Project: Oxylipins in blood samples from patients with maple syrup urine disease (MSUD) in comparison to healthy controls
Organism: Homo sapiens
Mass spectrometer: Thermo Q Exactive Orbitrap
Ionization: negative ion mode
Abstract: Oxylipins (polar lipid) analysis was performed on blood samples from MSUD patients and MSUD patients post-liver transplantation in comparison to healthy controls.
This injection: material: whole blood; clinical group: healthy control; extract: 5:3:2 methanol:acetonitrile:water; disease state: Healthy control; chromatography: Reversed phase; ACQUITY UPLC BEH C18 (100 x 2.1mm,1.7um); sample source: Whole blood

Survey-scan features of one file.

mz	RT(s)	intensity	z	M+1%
114.074	8	6.5e4	-	-
240.135	10	5.9e4	-	-
103.919	12	5.9e4	-	-
126.074	14	6.3e4	-	-
268.131	15	7.2e4	-	-
104.952	17	6.0e4	-	-
247.120	20	2.0e5	-	-
248.104	20	6.4e4	-	-
278.126	20	6.2e4	-	-
131.045	21	6.1e4	-	-
201.078	22	2.4e5	-	-
234.099	22	1.3e5	-	-
244.084	22	9.3e4	-	-
176.057	22	8.9e4	-	-
183.067	22	8.8e4	-	-
178.073	22	8.4e4	-	-
159.040	22	8.3e4	-	-
231.099	22	7.6e4	-	-
267.110	22	7.6e4	-	-
126.038	22	7.5e4	-	-
212.067	22	7.4e4	-	-
255.100	22	7.0e4	-	-
154.025	22	6.5e4	-	-
253.094	22	6.4e4	-	-
176.959	22	6.1e4	-	-
260.115	22	1.1e5	-	-
257.115	22	6.8e4	-	-
231.089	23	1.1e5	-	-
213.078	23	1.0e5	-	-
159.030	23	8.9e4	-	-
189.041	23	8.1e4	-	-
262.095	23	6.9e4	-	-
259.095	23	6.6e4	-	-
156.915	23	6.0e4	-	-
118.040	23	6.0e5	-	-
159.067	23	5.8e5	-	-
189.077	23	5.7e5	-	-
133.051	23	5.0e5	-	-
178.061	23	4.6e5	-	-
171.067	23	4.6e5	-	-
187.062	23	4.2e5	-	-
155.045	23	4.0e5	-	-
138.030	23	3.8e5	-	-
126.030	23	3.7e5	-	-
193.072	23	3.7e5	-	-
150.030	23	3.7e5	-	-
141.029	23	3.5e5	-	-
202.073	23	3.3e5	-	-
146.035	23	3.3e5	-	-
191.057	23	3.2e5	-	-
205.073	23	3.1e5	-	-
137.046	23	2.4e5	-	-
151.061	23	2.4e5	-	-
207.088	23	2.3e5	-	-
182.056	23	2.3e5	-	-
216.089	23	2.2e5	-	-
173.046	23	2.2e5	-	-
219.088	23	2.1e5	-	-
149.035	23	2.1e5	-	-
190.073	23	1.9e5	-	-
196.072	23	1.9e5	-	-
203.057	23	1.8e5	-	-
208.072	23	1.7e5	-	-
167.056	23	1.6e5	-	-
167.045	23	1.6e5	-	-
217.073	23	1.6e5	-	-
142.040	23	1.5e5	-	-
181.072	23	1.5e5	-	-
172.051	23	1.4e5	-	-
156.040	23	1.3e5	-	-
139.061	23	1.3e5	-	-
156.056	23	1.2e5	-	-
246.100	23	1.2e5	-	-
218.068	23	1.2e5	-	-
229.084	23	1.1e5	-	-
206.068	23	1.1e5	-	-
197.067	23	1.0e5	-	-
132.019	23	1.0e5	-	-
243.100	23	8.6e4	-	-
272.116	23	8.4e4	-	-
212.094	23	8.0e4	-	-
258.100	23	7.7e4	-	-
155.990	23	7.7e4	-	-
139.014	23	7.7e4	-	-
217.083	23	7.6e4	-	-
128.045	23	7.6e4	-	-
279.110	23	7.4e4	-	-
131.043	23	7.4e4	-	-
101.034	23	7.4e4	-	-
250.095	23	7.1e4	-	-
238.083	23	7.0e4	-	-
290.126	23	6.8e4	-	-
264.110	23	6.4e4	-	-
208.084	23	6.3e4	-	-
171.040	23	6.1e4	-	-
160.051	23	4.2e5	-	-
177.077	23	4.2e5	-	-
123.019	23	3.9e5	-	-
176.046	23	2.0e5	-	-
172.062	23	1.8e5	-	-
204.089	23	1.6e5	-	-
135.019	23	1.6e5	-	-
220.084	23	1.3e5	-	-
115.029	23	1.1e5	-	-
184.062	23	9.0e4	-	-
169.051	23	7.4e4	-	-
207.052	23	7.4e4	-	-
225.089	23	7.4e4	-	-
226.073	23	7.3e4	-	-
230.068	23	7.0e4	-	-
286.131	23	6.5e4	-	-
144.029	23	6.5e4	-	-
190.062	24	1.7e5	-	-
214.073	24	1.7e5	-	-
232.084	24	1.6e5	-	-
170.056	24	1.5e5	-	-
162.030	24	1.3e5	-	-
221.068	24	1.1e5	-	-
210.078	24	8.1e4	-	-
211.083	24	7.9e4	-	-
262.131	24	6.9e4	-	-
183.052	24	6.8e4	-	-
143.035	24	6.8e4	-	-
120.019	24	2.0e5	-	-
158.035	24	1.2e5	-	-
133.059	24	1.0e5	-	-
200.057	24	9.3e4	-	-
192.088	24	6.3e4	-	-
168.041	24	1.8e5	-	-
153.030	24	1.6e5	-	-
223.083	24	1.1e5	-	-
147.030	25	1.0e5	-	-
136.014	25	8.0e4	-	-
194.056	25	1.9e5	-	-
188.057	25	1.4e5	-	-
177.041	25	1.2e5	-	-
126.018	25	1.1e5	-	-
249.099	25	1.0e5	-	-
173.056	25	9.6e4	-	-
124.014	25	7.6e4	-	-
241.084	25	7.1e4	-	-
119.024	25	4.3e5	-	-
180.041	25	1.3e5	-	-
199.062	25	9.4e4	-	-
135.038	25	7.4e4	-	-
195.052	25	6.8e4	-	-
233.068	25	6.3e4	-	-
347.003	26	6.2e4	-	-
247.084	26	6.1e4	-	-
137.054	26	1.4e5	-	-
107.037	26	1.2e5	-	-
200.067	26	7.6e4	-	-
125.054	26	6.7e4	-	-
236.878	26	6.1e4	-	-
209.068	27	1.2e5	-	-
140.034	27	8.3e4	-	-
261.136	27	7.4e4	-	-
293.126	27	7.3e4	-	-
211.072	27	6.5e4	-	-
115.050	27	6.5e4	-	-
234.088	27	6.2e4	-	-
237.099	27	2.1e5	-	-
226.083	27	9.0e4	-	-
275.115	27	7.7e4	-	-
276.110	27	7.5e4	-	-
112.003	27	7.3e4	-	-
156.085	27	7.0e4	-	-
171.040	27	6.0e4	-	-
217.962	28	6.1e4	-	-
185.056	28	8.5e4	-	-
246.886	28	6.3e4	-	-
233.104	29	2.6e5	-	-
235.084	29	1.0e5	-	-
256.120	29	8.2e4	-	-
251.115	29	1.6e5	-	-
228.089	29	1.4e5	-	-
248.115	29	1.0e5	-	-
206.057	29	6.2e4	-	-
188.093	29	6.1e4	-	-
245.104	30	1.2e5	-	-
250.120	30	8.1e4	-	-
106.043	30	6.6e4	-	-
109.003	30	7.9e4	-	-
144.922	30	6.3e4	-	-
239.115	31	7.3e4	-	-
243.125	31	7.0e4	-	-
122.060	31	6.1e4	-	-
275.906	31	2.2e5	-	-
208.960	31	1.2e5	-	-
219.125	31	8.2e4	-	-
210.124	31	8.2e4	-	-
136.939	31	5.2e5	-	-
206.955	31	3.1e5	-	-
156.998	31	3.1e5	-	-
203.004	31	2.7e5	-	-
171.014	31	2.5e5	-	-
220.971	31	1.8e5	-	-
230.909	31	1.4e5	-	-
201.984	31	1.3e5	-	-
122.951	31	1.3e5	-	-
